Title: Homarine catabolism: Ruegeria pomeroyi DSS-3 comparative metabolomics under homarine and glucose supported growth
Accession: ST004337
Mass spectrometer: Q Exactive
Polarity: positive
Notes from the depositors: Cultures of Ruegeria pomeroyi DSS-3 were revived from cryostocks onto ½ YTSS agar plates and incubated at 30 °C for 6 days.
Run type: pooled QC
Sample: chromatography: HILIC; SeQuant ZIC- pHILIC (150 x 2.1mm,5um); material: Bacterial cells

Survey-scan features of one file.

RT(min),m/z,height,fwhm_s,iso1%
15.87,134.0935,2.0e4,54,-
15.87,180.9040,1.7e4,110,-
15.88,278.9032,5.9e4,152,-
15.90,356.8804,2.7e4,102,-
15.90,236.8991,1.8e4,120,-
15.92,523.9981,1.7e4,18,-
15.93,220.9255,6.8e4,140,-
15.95,91.0548,2.9e4,498,-
15.95,160.9015,2.5e4,151,-
15.96,298.9024,3.0e4,87,-
15.98,95.0497,3.8e4,141,-
16.00,119.0836,1.6e4,125,-
16.00,355.3683,1.5e4,203,-
16.01,164.9300,5.2e4,151,-
16.01,166.1391,2.8e4,88,-
16.06,142.9481,7.4e4,169,-
16.06,243.2068,1.5e4,199,-
16.09,218.9365,4.3e4,152,-
16.09,216.0951,1.7e4,9,-
16.11,315.9204,2.8e4,135,-
16.14,242.9074,2.5e4,92,-
16.16,141.1135,6.5e4,154,-
16.17,234.9178,3.4e4,153,-
16.17,217.9502,2.6e4,154,-
16.21,140.9591,3.6e4,105,-
16.22,60.0564,2.1e4,92,-
16.24,252.0456,3.1e4,149,-
16.24,270.8847,1.5e4,39,-
16.25,202.9217,8.0e4,183,-
16.25,150.1126,2.4e4,75,-
16.27,236.0720,3.1e4,164,-
16.30,168.9461,4.6e4,156,-
16.32,184.9201,2.0e4,130,-
16.32,124.0412,1.7e4,20,-
16.35,149.1033,1.5e4,77,-
16.37,144.9275,1.6e5,199,-
16.37,146.9257,1.5e4,125,-
16.40,86.0607,8.4e4,106,-
16.40,178.9031,1.9e4,153,-
16.45,102.0343,2.8e4,25,-
16.62,136.0217,3.9e4,248,-
16.62,131.1180,2.0e4,134,-
16.64,857.2702,5.0e4,14,41
16.64,352.2594,2.3e4,31,-
16.67,879.2507,1.9e4,15,44
16.69,250.0510,2.5e4,148,-
16.72,250.8918,1.7e4,133,-
16.74,420.3318,1.7e4,85,-
16.74,108.0570,1.5e4,61,-
16.75,114.0553,1.6e4,25,-
16.80,155.1180,1.6e4,97,-
16.83,452.8808,2.0e4,17,-
16.85,78.9564,5.7e4,211,-
16.85,655.2283,1.5e4,13,-
16.90,654.2255,3.5e4,14,-
16.91,219.1534,1.9e4,23,-
16.93,204.1343,3.7e4,20,-
16.93,268.8934,2.5e4,130,-
16.93,676.2072,2.4e4,15,-
16.93,124.0413,1.8e4,49,-
16.97,218.1500,1.6e5,23,-
16.97,240.1319,3.4e4,20,-
16.97,61.0422,2.0e4,110,-
17.01,218.8956,2.6e4,134,-
17.27,133.0973,1.2e5,32,-
17.27,75.0560,1.2e5,133,-
17.27,76.0764,4.6e4,37,-
17.29,106.0530,1.5e4,16,-
17.34,116.0709,8.2e4,43,-
17.34,186.9441,1.9e4,126,-
17.34,152.0918,1.7e4,42,-
17.35,105.1108,2.3e4,54,-
17.40,115.0869,2.4e4,45,-
17.50,111.0687,1.3e5,224,-
17.59,422.8692,2.0e4,124,-
17.59,124.0412,1.8e4,37,-
17.61,156.0769,7.6e4,294,-
17.71,382.8769,2.2e4,123,-
17.76,478.8652,2.4e4,60,-
17.76,270.1481,1.5e4,80,-
17.77,457.8791,2.3e4,126,-
17.82,401.8871,2.3e4,123,-
17.82,479.8626,1.5e4,12,-
17.84,117.1138,2.7e4,98,-
17.90,400.8875,9.3e4,364,-
17.90,102.1282,3.2e4,308,-
17.90,416.8614,1.8e4,123,-
17.92,158.0773,3.7e4,183,-
17.95,74.0608,8.7e4,229,-
17.97,474.8938,3.7e4,173,-
18.00,380.8949,1.5e4,38,-
18.03,469.9383,3.0e4,165,-
18.05,124.0415,1.6e4,17,-
18.07,179.0353,1.5e4,96,-
18.25,140.0213,4.2e4,284,-
18.26,402.8845,1.6e4,7,-
18.28,75.0560,1.2e5,20,-
18.28,112.0621,5.6e4,16,-
18.28,120.0559,1.9e4,14,-
18.28,155.1179,1.8e4,33,-
18.31,475.8928,1.6e4,11,-
18.33,95.0245,6.7e4,195,-
18.33,124.0413,1.6e4,25,-
18.35,80.0501,1.1e5,160,8
18.36,88.0763,1.1e5,341,-
18.38,396.9162,6.1e4,338,-
18.47,81.0454,5.0e4,255,-
18.51,75.0560,1.2e5,10,-
18.65,322.9101,4.7e4,315,-
18.65,124.0416,1.6e4,7,-
18.71,522.8719,1.5e4,181,-
18.72,297.9604,1.6e4,37,-
18.85,100.0762,1.5e5,181,-
18.85,226.0532,4.0e4,15,-
18.85,60.0674,3.6e4,285,-
18.85,111.0668,2.3e4,23,-
18.85,106.0655,1.6e4,20,-
18.87,112.0621,1.5e5,7,-
18.87,72.0815,1.4e5,14,-
18.87,80.0501,1.4e5,43,-
18.87,95.0609,1.0e5,22,-
18.87,96.0449,7.3e4,20,-
18.87,212.0741,6.5e4,23,-
18.87,272.1427,6.2e4,34,-
18.87,96.0561,6.2e4,12,-
18.87,123.0555,5.3e4,62,-
18.87,120.0558,4.5e4,8,-
18.87,69.0455,3.8e4,21,-
18.87,85.0515,3.2e4,26,-
18.87,86.0970,3.1e4,11,-
18.87,107.0607,2.8e4,6,-
18.87,159.0223,2.8e4,5,-
18.87,70.0407,2.3e4,7,-
18.87,134.0965,1.5e4,41,-
18.88,70.0659,8.5e4,17,-
18.88,141.1135,6.1e4,89,-
18.88,97.0401,5.4e4,21,-
18.88,125.0824,3.8e4,185,-
18.88,162.0088,3.0e4,131,-
18.88,97.0514,2.1e4,15,-
18.88,148.1119,1.6e4,24,-
18.88,334.0895,1.5e4,14,-
18.90,244.1908,2.4e4,334,-
18.92,86.0607,7.6e4,182,-
18.92,150.0914,1.8e4,11,-
18.92,117.1025,1.5e4,39,-
18.92,375.1162,1.5e4,20,-
18.93,88.0763,1.2e5,37,-
18.96,112.0621,1.1e5,14,-
18.96,286.2488,3.0e4,282,-
18.96,120.0810,1.5e4,15,-
19.00,259.1475,1.8e4,20,-
19.01,391.9607,6.8e4,243,-
19.01,269.1252,6.5e4,60,-
19.03,61.0679,1.6e4,42,-
19.06,61.0422,2.4e4,160,-
19.11,500.8899,2.2e4,115,-
19.13,175.0537,1.6e4,37,-
19.17,124.0413,1.9e4,40,-
19.21,199.1806,1.5e4,86,-
19.24,61.0616,1.9e4,217,-
19.29,164.1364,2.1e4,382,-
19.40,495.9345,1.7e4,44,-
19.45,105.0451,1.7e4,97,-
19.48,100.0762,1.2e5,55,8
19.52,88.0763,1.1e5,27,-
19.52,130.0864,8.9e4,32,-
19.55,84.0814,3.0e4,33,-
19.57,125.0824,3.1e4,16,-
19.60,149.0598,1.5e4,105,-
19.62,147.1128,1.5e5,29,-
19.62,124.0415,1.9e4,26,-
19.73,95.0609,5.1e4,22,-
19.76,392.9601,1.7e4,138,-
19.83,124.0415,1.8e4,13,-
19.89,61.0485,1.1e5,289,-
19.89,77.0426,7.8e4,54,-
19.98,124.0416,1.9e4,10,-
20.07,60.0673,2.8e4,6,-
20.14,60.0582,1.7e5,5,-
20.25,244.9328,2.5e4,197,-
20.27,124.0413,2.0e4,27,-
20.27,186.1125,1.5e4,52,-
20.35,60.0673,3.3e4,17,-
20.39,444.8945,1.7e4,74,-
20.43,138.1054,4.1e4,10,-
20.45,223.0966,1.0e5,655,-
20.48,124.0414,2.1e4,30,-
20.50,138.1053,5.0e4,4,-
20.50,101.1078,2.3e4,82,-
20.51,390.9639,1.8e4,40,-
20.53,397.9147,1.8e4,134,-
20.56,138.1053,5.7e4,4,-
20.56,158.0925,1.8e4,36,-
20.58,75.0560,1.4e5,142,-
20.58,184.1302,1.1e5,29,-
20.58,60.0672,3.9e4,4,-
20.58,130.0977,2.0e4,30,-
20.59,88.0763,1.2e5,95,-
20.59,72.0815,9.9e4,13,-
